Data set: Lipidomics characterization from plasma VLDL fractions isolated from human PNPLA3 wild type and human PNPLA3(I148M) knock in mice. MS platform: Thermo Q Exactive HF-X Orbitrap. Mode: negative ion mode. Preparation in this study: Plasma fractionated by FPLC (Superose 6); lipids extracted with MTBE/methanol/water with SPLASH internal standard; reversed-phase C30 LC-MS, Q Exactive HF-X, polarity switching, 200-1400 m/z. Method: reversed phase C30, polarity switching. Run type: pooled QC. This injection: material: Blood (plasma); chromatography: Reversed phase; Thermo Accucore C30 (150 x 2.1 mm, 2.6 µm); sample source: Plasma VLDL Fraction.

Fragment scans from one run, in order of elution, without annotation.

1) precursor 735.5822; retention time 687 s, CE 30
96.058/120
98.013/137
98.077/127
149.136/144
202.897/146
212.753/999
377.699/138
415.187/160

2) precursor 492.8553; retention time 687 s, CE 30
140.048/741
143.908/840
145.058/791
184.017/786
330.222/913
382.697/866
441.652/999

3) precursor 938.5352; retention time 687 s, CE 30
112.985/999
128.105/63
189.114/62
192.090/67
300.117/75
526.735/66
569.994/74
749.134/69
828.623/72

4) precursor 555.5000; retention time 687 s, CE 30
59.943/97
61.987/104
76.104/102
93.017/619
114.840/94
185.913/98
278.788/95
341.684/100
475.894/103
555.498/999

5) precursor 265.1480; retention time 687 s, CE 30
89.080/53
90.021/45
90.892/52
96.959/163
265.148/999

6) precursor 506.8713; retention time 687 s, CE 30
105.053/829
162.027/832
284.974/999
375.269/839

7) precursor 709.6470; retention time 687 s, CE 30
162.042/271
214.772/601
214.785/999
298.980/265
353.893/257
438.825/281
452.682/296
604.481/315
622.328/373
642.877/331

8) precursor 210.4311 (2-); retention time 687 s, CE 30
72.478/316
75.093/318
85.237/290
112.985/999
150.988/523
178.833/311
193.506/323
214.551/981
214.561/489
302.604/425

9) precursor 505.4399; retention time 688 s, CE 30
61.976/176
79.069/165
104.849/199
207.060/197
210.755/999
338.762/185
393.415/179
397.281/186

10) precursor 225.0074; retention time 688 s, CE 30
69.087/22
74.950/26
208.976/168
211.132/280
211.142/36
225.007/999

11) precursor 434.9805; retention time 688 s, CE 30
55.488/225
60.762/194
81.780/195
85.066/189
118.487/238
143.311/210
213.949/999
229.150/211
269.587/261
302.602/307

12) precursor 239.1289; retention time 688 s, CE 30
91.021/51
195.139/53
223.028/999
